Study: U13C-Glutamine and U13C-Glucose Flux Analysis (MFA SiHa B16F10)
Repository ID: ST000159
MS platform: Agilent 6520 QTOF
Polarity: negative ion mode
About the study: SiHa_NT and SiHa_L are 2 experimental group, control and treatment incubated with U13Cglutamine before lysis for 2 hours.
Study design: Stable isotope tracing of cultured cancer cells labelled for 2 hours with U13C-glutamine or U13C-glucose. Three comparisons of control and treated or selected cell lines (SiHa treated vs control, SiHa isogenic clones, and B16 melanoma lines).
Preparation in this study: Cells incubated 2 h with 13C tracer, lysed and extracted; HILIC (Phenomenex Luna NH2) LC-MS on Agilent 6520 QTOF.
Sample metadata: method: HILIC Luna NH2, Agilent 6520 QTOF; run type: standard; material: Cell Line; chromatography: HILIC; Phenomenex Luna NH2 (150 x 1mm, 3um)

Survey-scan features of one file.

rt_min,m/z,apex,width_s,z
34.28,377.187,1.3e3,53,-
34.29,194.908,2.3e3,19,-
34.29,225.080,1.6e3,34,-
34.29,348.152,1.1e3,23,-
34.31,345.014,1.5e3,77,-
34.31,195.036,1.4e3,20,-
34.33,432.261,1.1e3,15,-
34.36,261.130,1.1e3,10,-
34.36,319.141,1.0e3,10,-
34.38,276.102,1.6e3,9,-
34.38,294.890,1.0e3,29,-
34.38,442.143,9.7e2,12,-
34.39,465.159,1.7e3,19,-
34.41,235.183,1.2e3,61,-
34.41,234.926,1.1e3,9,-
34.43,319.145,1.3e3,57,-
34.43,248.046,1.2e3,29,-
34.43,132.996,1.1e3,19,-
34.43,393.291,1.1e3,34,-
34.44,249.088,1.3e3,12,-
34.46,274.054,1.9e3,54,-
34.49,277.122,1.6e3,7,-
34.54,286.049,1.0e3,14,-
34.54,366.158,1.0e3,36,-
34.56,361.189,1.2e3,33,-
34.58,261.125,1.0e3,8,-
34.59,194.908,2.1e3,9,-
34.61,351.098,1.3e3,29,-
34.63,212.078,1.3e3,26,-
34.64,337.904,1.0e3,15,-
34.66,288.908,1.7e3,12,-
34.68,345.093,1.7e3,28,-
34.68,349.081,1.1e3,32,-
34.69,353.140,1.7e3,27,-
34.73,196.998,1.7e3,19,-
34.74,261.125,1.0e3,8,-
34.76,194.911,2.2e3,31,-
34.78,442.134,1.0e3,10,-
